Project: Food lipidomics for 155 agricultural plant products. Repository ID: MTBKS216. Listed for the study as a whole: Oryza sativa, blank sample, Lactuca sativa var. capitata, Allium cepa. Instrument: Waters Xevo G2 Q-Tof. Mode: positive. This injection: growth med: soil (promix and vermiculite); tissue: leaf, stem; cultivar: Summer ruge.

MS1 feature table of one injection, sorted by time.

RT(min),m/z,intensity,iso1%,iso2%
9.97,873.586,3.5e2,-,-
9.97,893.515,3.2e2,-,-
9.97,536.442,6.4e2,-,-
9.97,860.843,5.1e2,-,-
9.97,893.558,4.4e2,-,-
9.97,409.385,3.7e2,-,-
9.98,575.504,3.7e2,-,-
9.98,190.959,1.1e3,-,-
9.98,713.498,5.4e2,-,-
9.98,782.562,4.1e2,-,-
9.98,780.544,4.0e2,-,-
9.99,859.832,9.3e2,-,-
9.99,147.932,8.5e2,-,-
9.99,151.120,6.0e2,-,-
9.99,884.856,5.7e2,-,-
9.99,129.105,4.3e2,-,-
9.99,715.492,5.0e2,-,-
9.99,899.844,4.5e2,-,-
10.00,392.284,4.4e2,-,-
10.00,893.541,4.3e2,-,-
10.00,409.380,3.1e2,-,-
10.00,714.512,1.2e3,-,-
10.00,125.107,3.4e2,-,-
10.01,714.497,8.9e2,-,-
10.01,846.820,3.2e2,-,-
10.01,872.575,1.3e3,-,-
10.01,169.135,7.5e2,-,-
10.01,710.485,4.9e2,-,-
10.01,191.074,3.2e2,-,-
10.02,884.841,1.2e3,60,-
10.02,118.091,3.8e2,-,-
10.02,575.511,3.3e2,-,-
10.02,167.035,5.0e2,-,-
10.03,777.793,7.9e2,36,-
10.03,715.506,4.8e2,-,-
10.03,690.706,4.7e2,-,-
10.03,716.516,4.5e2,-,-
10.04,169.132,6.2e2,-,-
10.04,717.447,3.6e2,-,-
10.04,170.127,7.3e2,-,-
10.04,714.522,6.9e2,-,-
10.04,536.434,4.6e2,-,-
10.05,445.376,4.6e2,-,-
10.05,129.101,4.5e2,-,-
10.05,128.106,3.2e2,-,-
10.05,871.571,1.3e3,-,-
10.05,713.501,4.1e2,-,-
10.05,984.875,4.0e2,-,-
10.05,894.543,4.0e2,-,-
10.05,392.289,6.8e2,-,-
10.06,985.899,6.8e2,-,-
10.06,691.515,6.3e2,-,-
10.06,697.468,3.1e2,-,-
10.06,1061.002,1.1e3,-,-
10.06,688.508,4.7e2,-,-
10.06,756.564,3.5e2,-,-
10.07,1147.859,5.8e2,-,-
10.07,149.932,9.6e2,-,-
10.07,872.576,8.1e2,-,-
10.07,1147.882,6.9e2,-,-
10.07,893.546,5.2e2,-,-
10.08,170.131,1.0e3,-,-
10.08,712.490,8.8e2,-,-
10.09,445.362,9.1e2,34,-
10.09,780.548,3.5e2,-,-
10.09,183.153,3.4e2,-,-
10.09,1148.842,3.4e2,-,-
10.09,199.167,3.9e2,-,-
10.09,1150.863,3.4e2,-,-
10.10,758.574,6.2e2,-,-
10.10,446.380,5.4e2,-,-
10.10,1149.902,3.4e2,-,-
10.10,429.370,5.8e2,-,-
10.10,171.148,4.4e2,-,-
10.10,338.339,4.1e2,-,-
10.10,713.484,3.5e2,-,-
10.10,910.851,3.2e2,-,-
10.11,429.385,5.6e2,-,-
10.11,691.492,5.0e2,-,-
10.11,984.889,5.8e2,-,-
10.11,1101.007,4.1e2,-,-
10.11,241.205,4.1e2,-,-
10.11,392.290,3.4e2,-,-
10.12,1149.875,1.2e3,-,-
10.12,871.561,9.6e2,-,-
10.12,445.367,9.5e2,-,-
10.12,893.538,7.9e2,-,-
10.12,1061.016,7.8e2,-,-
10.12,715.509,7.5e2,-,-
10.12,190.960,6.8e2,-,-
10.12,450.356,4.2e2,-,-
10.12,872.590,9.8e2,-,-
10.13,129.106,4.2e2,-,-
10.13,371.096,3.2e2,-,-
10.13,714.499,1.1e3,-,-
10.13,1150.881,3.3e2,-,-
10.14,688.481,4.6e2,-,-
10.14,129.102,3.7e2,-,-
10.14,782.586,4.8e2,-,-
10.14,892.516,3.4e2,-,-
10.15,695.464,6.8e2,-,-
10.15,536.433,5.8e2,-,-
10.15,1348.205,3.7e2,-,-
10.15,885.855,1.0e3,-,-
10.15,1149.853,5.8e2,-,-
10.15,167.036,3.9e2,-,-
10.16,893.548,4.8e2,-,-
10.16,689.495,3.8e2,-,-
10.16,139.122,3.7e2,-,-
10.16,926.868,4.0e2,-,-
10.17,188.958,9.3e2,-,-
10.17,872.575,7.5e2,-,-
10.17,183.147,4.6e2,-,-
10.17,715.523,4.2e2,-,-
10.17,782.563,4.5e2,-,-
10.18,149.931,1.2e3,-,-
10.18,391.281,1.0e3,-,-
10.18,886.836,4.6e2,-,-
10.19,279.161,4.0e2,-,-
10.19,170.127,9.9e2,-,-
10.19,690.499,1.1e3,-,-
10.19,1048.914,1.1e3,-,-
10.19,167.034,3.5e2,-,-
10.19,810.819,3.1e2,-,-
10.20,128.109,4.8e2,-,-
10.20,893.549,4.6e2,-,-
10.20,719.467,4.0e2,-,-
10.20,809.828,3.6e2,-,-
10.21,1048.902,1.0e3,-,-
10.21,976.900,6.0e2,30,-
10.21,688.487,5.5e2,-,-
10.21,758.576,5.2e2,-,-
10.21,976.916,3.2e2,-,-
10.22,712.499,6.2e2,52,-
10.22,139.121,4.7e2,-,-
10.22,170.131,7.7e2,-,-
10.22,872.556,1.2e3,-,-
10.22,714.508,1.2e3,-,-
10.22,429.372,1.2e3,30,-
10.23,758.565,7.0e2,-,-
10.23,782.569,5.5e2,-,-
10.23,893.559,4.1e2,-,-
10.23,427.380,3.4e2,-,-
10.23,129.105,4.7e2,-,-
10.23,241.201,4.1e2,-,-
10.23,171.135,3.6e2,-,-
10.24,872.584,1.2e3,-,-
10.24,893.540,1.2e3,46,24
10.24,170.129,8.7e2,-,-
10.24,809.815,7.5e2,-,-
10.24,1049.909,7.2e2,41,-
10.24,873.575,4.4e2,36,-
10.24,907.515,4.0e2,-,-
10.24,712.487,7.0e2,-,-
10.24,575.490,5.3e2,-,-
10.24,392.280,5.1e2,-,-
10.24,279.156,4.3e2,-,-
10.24,1048.879,3.5e2,-,-
10.25,190.958,8.3e2,-,-
10.25,758.552,5.0e2,45,-
10.25,199.171,3.8e2,-,-
10.25,391.286,1.3e3,-,-
10.25,714.500,1.1e3,-,-
10.25,715.492,4.0e2,-,-
10.26,429.370,8.3e2,-,-
10.26,169.132,6.1e2,-,-
10.26,860.829,4.5e2,77,-
10.26,717.446,4.2e2,-,-
10.26,171.147,3.6e2,-,-
10.26,913.862,3.2e2,-,-
10.27,409.386,4.9e2,-,-
10.27,155.119,3.3e2,-,-
10.27,690.509,1.3e3,-,-
10.28,690.500,1.0e3,42,-
10.28,575.509,3.2e2,-,-
10.29,170.129,1.0e3,-,-
10.29,716.490,3.9e2,-,-
10.30,688.483,4.3e2,-,-
10.30,780.551,3.7e2,-,-
10.30,892.524,3.3e2,-,-
10.30,819.825,3.2e2,-,-
10.31,834.826,7.5e2,-,-
10.31,338.341,3.1e2,-,-
10.32,207.159,5.1e2,-,-
10.32,279.158,3.6e2,-,-
10.32,872.569,9.7e2,22,-
10.32,714.491,8.0e2,-,-
10.32,850.603,6.7e2,-,-
10.32,155.114,5.4e2,-,-
10.32,691.519,4.7e2,-,-
10.32,782.561,4.2e2,-,-
10.32,877.876,4.0e2,-,-
10.33,690.497,7.8e2,63,24
10.33,429.381,7.2e2,-,-
10.33,837.820,3.8e2,-,-
10.33,820.828,3.7e2,-,-
10.33,241.203,3.6e2,-,-
10.33,716.529,3.3e2,-,-
10.34,860.832,7.5e2,-,-
10.34,149.023,7.1e2,-,-
